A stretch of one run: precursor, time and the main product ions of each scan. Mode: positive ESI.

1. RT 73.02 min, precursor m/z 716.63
m/e,Height
369.3921,999
475.7112,50
476.5479,96
477.5686,48
518.6557,47
519.7015,47
520.7316,79
547.7634,59
548.8499,47
561.6688,48
575.6854,60
589.8123,53
632.8859,56
646.8910,47
686.9503,61
697.9417,215
698.9033,541
699.7648,147

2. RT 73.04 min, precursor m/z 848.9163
m/e,Height
217.1690,45
549.5251,379
551.5892,111
563.6902,48
575.5170,365
576.6150,35
577.5963,300
603.7142,86
663.7289,32
773.9338,97
786.0418,62
792.8781,38
793.8489,96
795.9310,197
813.2239,94
814.0132,547
831.0363,574
831.9555,999

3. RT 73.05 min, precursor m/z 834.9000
m/e,Height
184.1493,29
474.4810,30
535.5809,25
549.4537,27
563.6000,33
761.0731,37
778.9533,32
782.0447,132
799.0439,76
799.9834,999
817.0536,245
817.9842,616

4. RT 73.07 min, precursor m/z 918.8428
m/e,Height
549.6174,23
563.5590,174
577.5781,176
591.5783,686
593.5914,31
603.5932,168
605.6216,705
617.6556,536
619.6075,999
631.6258,219
633.6544,190
645.6697,326
647.6982,90
659.6681,189
673.7078,40
883.9183,26
901.1976,63
901.9374,347

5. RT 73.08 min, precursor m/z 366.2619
m/e,Height
109.0882,241
139.1277,126
160.9938,96
239.2620,182
240.2449,176
241.1841,111
273.2387,95
279.2972,124
307.0730,133
309.0903,781
311.2184,360
320.3790,177
321.7992,106
324.2913,218
338.9823,264
340.1462,222
348.4045,999
349.4140,824

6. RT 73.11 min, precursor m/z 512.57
m/e,Height
339.3805,35
340.3863,24
356.3887,202
357.3913,899
358.3944,999

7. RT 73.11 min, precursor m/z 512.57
m/e,Height
356.4684,211
357.4519,922
358.4282,999

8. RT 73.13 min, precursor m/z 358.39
m/e,Height
339.4316,999
340.4120,472

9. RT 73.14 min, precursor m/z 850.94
m/e,Height
551.6367,79
577.5323,153
795.7294,39
814.8723,111
815.9205,108
832.9484,999
833.8108,69

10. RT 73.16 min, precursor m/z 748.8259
m/e,Height
184.1540,25
300.2992,47
328.3884,30
342.3338,151
356.4191,41
364.2218,49
370.4078,45
712.8962,21
713.7956,35
729.6794,39
730.8253,267
731.8007,999

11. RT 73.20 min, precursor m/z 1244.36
m/e,Height
608.8016,891
609.6580,136
636.8351,999
637.6808,162

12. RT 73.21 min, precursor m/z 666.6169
m/e,Height
272.2943,519
282.3148,173
300.3253,332
303.0977,67
311.2919,79
325.3655,72
328.3568,130
329.3627,128
338.3769,215
339.3828,90
352.3932,926
353.3968,999
354.3993,127
356.3860,388
357.3905,341
576.6446,275
647.7242,824
648.7243,161

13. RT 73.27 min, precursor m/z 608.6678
m/e,Height
296.3635,182
352.4264,235
590.7353,999
591.7190,436

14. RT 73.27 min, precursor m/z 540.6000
m/e,Height
300.3253,415
301.3286,999
302.3320,552
311.3499,20
329.3584,34
330.3642,23
339.3816,32
340.3851,36

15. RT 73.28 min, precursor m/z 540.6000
m/e,Height
301.3517,999
302.3009,599

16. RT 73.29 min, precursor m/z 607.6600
m/e,Height
588.8636,233
590.8287,999
591.8778,145

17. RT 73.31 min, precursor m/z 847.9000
m/e,Height
297.3017,42
548.6010,71
563.6880,49
576.6551,53
577.6652,34
578.5719,48
581.7215,39
590.8173,35
591.8362,38
595.6716,36
620.7358,34
662.7707,66
718.8135,34
794.9799,73
812.0829,65
812.9263,626
829.9794,502
830.9265,999

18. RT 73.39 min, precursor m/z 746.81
m/e,Height
184.0335,83
284.2998,123
338.3943,33
340.3973,187
478.5079,21
605.6008,229
648.8135,29
672.7737,32
688.7828,26
702.9155,24
710.8621,68
711.8396,118
715.9224,21
716.9343,36
728.8626,535
729.8649,999

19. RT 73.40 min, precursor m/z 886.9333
m/e,Height
184.1323,30
323.3313,42
602.6594,38
603.5696,63
631.6354,44
813.9943,44
828.0118,55
829.9493,31
831.9321,47
835.0838,38
845.9742,31
851.9320,187
852.9672,216
854.0699,43
859.9596,34
869.0959,43
870.0020,905
870.9794,999

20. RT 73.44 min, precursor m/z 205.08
m/e,Height
121.0819,957
165.0596,999

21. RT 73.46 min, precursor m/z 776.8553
m/e,Height
169.2108,23
183.1985,26
197.1408,25
356.4327,24
370.3770,61
758.1783,47
759.0598,300
759.8968,999

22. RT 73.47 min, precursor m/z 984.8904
m/e,Height
575.5245,39
577.5543,111
601.5652,168
603.5794,151
605.5885,165
629.6025,276
631.6031,83
657.6165,266
659.6473,140
683.6556,166
685.6591,737
687.6685,269
711.6884,145
713.6914,74
715.7131,57
949.9394,168
967.3046,87
967.9598,999

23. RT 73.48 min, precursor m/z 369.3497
m/e,Height
95.0850,52
109.1008,61
123.1166,36
135.1165,98
147.1165,134
149.1320,57
161.1321,135
175.1476,60
189.1635,45
203.1789,41
215.1790,57
233.2258,39
243.2099,67
257.2259,49
259.2416,57
273.2569,34
287.2727,40
369.3508,999

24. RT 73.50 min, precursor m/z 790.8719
m/e,Height
296.3310,7
506.5658,6
520.5810,9
534.5969,141
535.5998,57
536.6040,7
538.5915,12
562.6280,9
772.8632,41
773.8674,25
774.8723,5
790.8728,999

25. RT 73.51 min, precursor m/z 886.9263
m/e,Height
184.0271,22
602.7367,34
630.6309,20
743.9561,35
813.0283,27
827.0372,23
828.9933,39
830.9708,135
834.0439,37
841.0205,36
850.9219,73
851.9468,194
854.9696,27
859.0342,26
868.9686,555
869.9417,999

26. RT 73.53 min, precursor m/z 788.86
m/e,Height
184.0439,212
193.1865,69
520.6691,47
603.5704,95
647.7843,73
648.7717,53
690.7531,336
704.8398,70
730.9898,110
732.8836,100
745.9963,61
746.9029,71
752.9802,92
753.9179,410
754.8328,78
769.9328,164
770.9204,955
771.9015,999

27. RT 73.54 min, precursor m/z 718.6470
m/e,Height
184.0328,22
340.3502,34
369.3364,999
392.4032,39
393.4316,43
394.3663,30
434.5016,68
577.5656,73
672.7519,31
682.8494,26
687.8612,42
688.8249,33
689.8231,45
699.7827,49
700.7912,174
701.7122,176

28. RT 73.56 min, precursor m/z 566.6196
m/e,Height
272.3370,173
282.3408,999
286.3515,81
300.3211,71
310.3825,63
328.3689,25
352.4256,65
366.4345,27
412.4995,22
520.6740,32
548.6911,48

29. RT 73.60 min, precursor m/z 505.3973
m/e,Height
151.1090,53
179.2267,69
225.2544,46
235.2204,43
281.0828,71
283.1583,113
333.3734,97
347.3700,63
365.4406,59
379.4421,94
393.2461,189
407.4972,44
421.4588,90
445.4008,44
449.6820,75
477.4159,50
487.5463,999
488.7499,91

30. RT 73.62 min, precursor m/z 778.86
m/e,Height
169.1506,22
197.1536,22
356.4224,177
370.4121,43
371.4103,53
390.3277,35
392.3535,41
743.7004,58
760.0480,69
761.0750,274
761.9046,999

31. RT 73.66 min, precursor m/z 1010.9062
m/e,Height
603.5626,25
605.5737,33
627.5715,158
629.5574,23
631.6031,29
655.6299,115
659.6852,108
661.6539,168
683.6312,54
685.7672,30
687.7140,236
709.7061,82
711.6727,187
713.7032,28
715.7034,33
737.7151,84
975.9112,98
993.9288,999

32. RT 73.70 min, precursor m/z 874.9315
m/e,Height
575.5451,37
601.5633,21
800.9508,45
821.9397,128
839.1021,48
839.9851,999
857.0181,146
857.9348,258

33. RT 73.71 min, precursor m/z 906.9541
m/e,Height
551.6224,58
577.5814,81
578.9336,52
579.6885,108
605.5572,999
606.6247,86
607.5995,509
633.5974,246
635.6428,170
661.6023,74
663.7194,64
818.8995,61
835.9293,57
841.9600,97
853.9835,92
871.9990,113
889.0308,236
889.9289,116

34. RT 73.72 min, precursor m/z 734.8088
m/e,Height
124.9993,26
184.0729,999
300.3249,67
310.3440,23
338.3767,64
354.3729,99
356.3876,184
688.7704,40
734.8104,282

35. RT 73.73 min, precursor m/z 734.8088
m/e,Height
183.9876,151
300.3570,28
338.3995,45
354.4302,34
356.3880,172
496.4205,25
580.7498,43
610.7863,29
688.8319,85
717.0151,195
717.8462,999

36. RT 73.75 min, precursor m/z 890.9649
m/e,Height
566.7308,115
567.8339,39
577.5121,59
590.9329,40
591.7348,133
594.8170,84
605.7373,38
617.7272,52
622.8402,121
623.7524,42
815.9837,55
835.0545,54
835.8186,62
838.0097,184
855.3516,74
856.0397,663
872.9336,620
874.0036,999

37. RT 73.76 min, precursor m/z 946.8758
m/e,Height
575.4882,59
591.5773,114
603.5537,41
605.5828,42
619.5953,165
633.6165,67
645.5945,645
647.6165,999
649.6262,186
659.6110,64
661.6134,133
673.6412,129
675.6407,282
687.6331,95
883.9410,115
912.0930,44
929.0253,78
929.8925,177

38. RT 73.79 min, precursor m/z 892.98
m/e,Height
837.9711,40
857.1447,105
858.0536,108
875.0545,999
876.0430,52

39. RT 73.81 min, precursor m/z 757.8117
m/e,Height
193.2232,71
421.4619,76
449.5229,70
463.4695,76
505.5140,91
519.5870,92
547.5734,107
561.6226,98
575.6879,71
589.6347,100
603.6822,130
617.6894,82
631.7433,124
645.6913,113
673.7613,152
687.7452,112
701.8362,74
739.8506,999

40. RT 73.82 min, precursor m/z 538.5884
m/e,Height
300.3449,303
338.4013,131
342.3853,57
356.4179,999
370.4003,27
384.4189,549
408.4770,26
410.5023,22
412.4477,23
426.4782,123
482.5274,28

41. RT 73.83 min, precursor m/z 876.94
m/e,Height
549.3187,22
575.6780,32
576.8333,35
577.6154,392
603.6373,159
605.6152,42
803.0472,24
821.0524,23
824.0137,143
841.3352,73
842.0331,999
858.0945,23
859.1672,194
860.0107,557

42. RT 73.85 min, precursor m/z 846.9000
m/e,Height
547.6117,27
575.5999,23
661.7277,23
793.9180,36
811.9980,88
828.9822,129
829.9788,999

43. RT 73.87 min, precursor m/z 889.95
m/e,Height
217.1607,59
283.3005,48
297.2501,37
339.3281,47
367.4201,42
452.5060,40
590.7269,106
605.6364,41
620.6597,40
622.7873,48
815.8505,52
834.0569,87
836.9938,108
854.1610,88
855.0253,591
871.0812,98
872.0480,580
873.0276,999

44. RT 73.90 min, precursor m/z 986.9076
m/e,Height
575.5449,23
577.5549,35
603.5703,306
605.5797,27
631.6014,557
659.6524,758
685.6890,35
687.6771,999
713.7229,42
715.6995,239
951.9674,25
969.9267,411

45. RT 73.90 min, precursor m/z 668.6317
m/e,Height
295.3358,114
313.3118,27
340.2216,30
357.6589,40
369.3692,999
429.6667,39
650.6810,175
651.7318,97
652.5029,45

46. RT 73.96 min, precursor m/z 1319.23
m/e,Height
666.6700,366
680.6669,86
692.7180,532
694.6741,735
707.8693,171
708.7211,325
714.6154,131
736.7324,270
823.9335,87
959.0770,107
1171.2255,100
1207.2627,145
1259.3838,186
1261.3704,108
1262.4000,118
1269.3746,130
1301.3358,999
1302.3816,217

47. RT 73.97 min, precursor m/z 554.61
m/e,Height
146.0468,11
269.3047,12
282.3145,60
283.3183,107
284.3224,38
296.3309,140
297.3338,198
298.3373,46
301.3293,21
339.3788,23
354.3990,21
356.3882,51
357.3913,208
358.3947,175
522.5887,42
535.5990,104
536.6041,48
554.6138,999

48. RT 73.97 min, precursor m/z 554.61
m/e,Height
283.3539,39
356.4383,333
358.4004,999
400.4562,26
521.5910,37
535.6630,40

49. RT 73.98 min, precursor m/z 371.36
m/e,Height
109.1005,6
135.1166,10
136.1191,6
147.1171,8
148.1201,13
150.1357,7
161.1316,8
162.1359,15
204.1820,6
216.1827,7
244.2125,9
245.2162,11
258.2305,6
259.2318,9
260.2451,10
261.2475,13
289.2808,7
371.3572,999

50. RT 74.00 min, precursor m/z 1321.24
m/e,Height
666.4909,118
680.6005,140
681.6956,129
692.7087,111
693.6552,131
694.7009,834
695.6614,208
696.6856,232
708.7623,284
709.7849,117
715.9004,122
736.6741,262
737.8660,145
1261.2032,131
1285.5088,181
1302.3669,114
1303.4358,999
1304.4520,159

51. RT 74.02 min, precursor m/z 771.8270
m/e,Height
435.4647,75
519.5698,101
533.6595,81
547.6011,101
561.6400,106
575.7346,109
589.6807,89
603.6709,103
617.7457,84
631.7422,100
645.7468,114
659.8651,78
673.7637,148
687.7367,145
701.7421,107
715.7991,151
744.9391,75
753.8309,999

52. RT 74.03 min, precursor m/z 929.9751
m/e,Height
630.6877,28
870.0109,20
871.8118,30
873.9601,30
884.0728,25
894.0181,111
895.0366,115
902.1184,24
911.2460,52
912.0960,479
913.0330,999

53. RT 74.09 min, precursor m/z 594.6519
m/e,Height
272.3242,999
272.9725,30
282.3428,30
300.3652,270
338.4131,75
356.4261,82
394.4861,26
538.7187,20

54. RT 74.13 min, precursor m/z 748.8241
m/e,Height
184.0147,68
328.3734,33
356.4402,134
364.3466,56
552.7448,149
594.6940,35
607.6349,38
618.8271,42
703.0079,43
713.9292,21
714.9805,21
730.7813,296
731.8947,999

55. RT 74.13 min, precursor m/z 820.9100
m/e,Height
507.5683,11
535.5998,12
562.6281,12
563.6306,35
564.6345,11
591.6631,11
801.8983,35
802.9006,17
819.3007,8
819.3702,9
820.9094,999

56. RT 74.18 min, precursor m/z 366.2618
m/e,Height
110.0491,77
155.0407,76
237.2831,70
291.7216,68
293.7027,128
307.2039,98
309.1853,406
310.3582,129
311.1036,89
321.3851,81
322.2562,108
324.3985,97
338.3992,71
339.3259,66
340.1961,355
348.2803,999
349.3175,390
350.0395,88

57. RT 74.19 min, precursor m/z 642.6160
m/e,Height
139.1172,128
267.1159,114
268.2229,307
284.3574,134
318.3459,237
340.1931,171
362.4032,117
404.4573,331
525.5000,143
530.4472,664
582.3829,120
584.5634,177
606.7912,286
609.6063,119
621.4691,274
624.6503,999
625.4966,702
626.6316,121

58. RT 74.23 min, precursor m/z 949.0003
m/e,Height
549.4878,223
563.6116,240
565.6218,75
577.6163,225
591.6520,68
647.6334,569
649.6514,778
661.6523,197
663.6665,272
675.6799,739
677.6885,999
689.6708,259
691.7462,70
703.8237,134
896.0432,57
914.0765,79
931.0480,162
932.0342,162

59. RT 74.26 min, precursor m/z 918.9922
m/e,Height
594.7362,171
595.7263,57
619.7699,85
645.6685,90
650.9030,142
651.8911,59
673.8147,21
845.0789,28
856.1089,26
865.9874,161
883.4715,95
884.1143,999
900.1935,53
901.1298,269
902.0757,764

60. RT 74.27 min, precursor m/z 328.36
m/e,Height
117.0996,68
251.1323,48
252.1686,34
253.0584,96
268.2027,24
269.2319,29
299.0531,27
310.3467,999
311.2182,303

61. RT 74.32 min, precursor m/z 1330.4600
m/e,Height
665.0723,687
665.7515,999
666.5350,303

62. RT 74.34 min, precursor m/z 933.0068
m/e,Height
577.4920,93
605.5898,156
631.7060,43
633.6277,151
659.5850,101
661.7324,31
687.6602,60
858.0314,42
872.0807,38
873.0776,34
876.9350,36
877.7912,42
880.0233,248
897.3328,70
898.0466,833
914.1322,70
915.0826,414
915.9879,999

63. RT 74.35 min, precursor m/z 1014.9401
m/e,Height
603.6443,151
605.6591,23
631.6736,114
659.6918,713
687.7194,999
713.7589,25
715.7546,581
743.8057,27
980.0453,21
997.3788,32
998.0517,296

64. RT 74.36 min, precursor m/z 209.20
m/e,Height
139.1446,114
148.9933,999
167.0108,571
189.7728,41
191.0462,802

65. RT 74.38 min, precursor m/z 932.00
m/e,Height
217.2115,45
227.2325,34
269.2230,35
311.3082,39
325.3358,46
339.3447,37
367.3635,36
604.6656,50
632.7021,82
858.0738,32
871.0915,52
876.0419,39
879.0425,84
896.0329,83
897.0086,501
913.0822,103
914.0988,543
915.0082,999

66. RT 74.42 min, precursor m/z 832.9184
m/e,Height
184.0563,84
342.3738,80
520.6420,111
576.7064,143
577.7463,51
590.7150,68
797.9919,51
815.0573,790
815.9813,999

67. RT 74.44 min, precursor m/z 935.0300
m/e,Height
661.6995,21
879.8706,54
882.0507,27
898.9858,124
900.0226,137
916.0975,65
917.0493,999
918.0009,83

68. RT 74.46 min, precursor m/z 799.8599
m/e,Height
477.5704,79
533.6614,66
547.7404,75
558.7664,104
561.7003,78
575.8394,69
589.7581,88
603.7955,87
631.7409,74
645.7891,94
659.7816,72
673.8126,111
687.8564,87
715.8257,81
729.9146,93
744.0086,66
781.1841,82
781.9573,999

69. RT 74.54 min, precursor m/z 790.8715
m/e,Height
184.1301,21
328.3545,40
426.4994,45
521.5431,22
534.6924,40
535.6337,23
552.6094,50
592.7122,163
605.5862,393
744.9058,42
755.8947,24
772.0805,77
773.0778,478
773.9050,999

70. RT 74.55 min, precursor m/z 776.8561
m/e,Height
272.2960,71
296.3293,27
300.3549,183
356.3795,98
758.9167,239
759.9141,999

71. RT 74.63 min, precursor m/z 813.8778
m/e,Height
184.0623,108
519.7083,119
547.6655,121
561.6936,95
575.6843,95
589.6996,101
603.6749,114
631.8059,115
645.7537,113
659.7867,106
673.7959,99
687.8082,133
701.8017,94
715.8640,116
729.9465,133
743.9231,138
757.9003,142
795.9583,999

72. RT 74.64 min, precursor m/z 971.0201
m/e,Height
702.9458,53
742.8431,34
813.7249,34
828.2120,51
883.0008,42
895.4695,57
897.0502,42
911.1248,104
913.2004,66
915.1661,174
918.0767,50
925.1727,78
935.3033,106
936.1462,188
939.1969,42
943.2880,61
953.1478,999
954.1869,291

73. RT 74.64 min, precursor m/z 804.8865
m/e,Height
95.0855,28
97.1006,26
184.0729,442
272.2946,38
282.3145,120
296.3313,37
298.3097,94
300.3252,999
301.3291,24
328.3567,77
338.3771,158
354.3678,29
356.3882,136
443.7916,24
658.2969,24
758.8400,26
785.8734,34
804.8906,705

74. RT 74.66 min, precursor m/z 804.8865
m/e,Height
356.3571,46
520.6900,23
548.6234,25
650.8210,28
758.8783,27
770.8652,33
786.0483,65
787.0735,233
787.8846,999

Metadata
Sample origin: Homo sapiens
Acquired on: LTQ Orbitrap Velos
Run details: method: lipidomics, positive mode, HSS T3 column, LTQ Orbitrap Velos; treatment: mock infection; time: 24 h; extract: MPLEx chloroform phase (lipids); material: primary human microvascular endothelial cells
Title: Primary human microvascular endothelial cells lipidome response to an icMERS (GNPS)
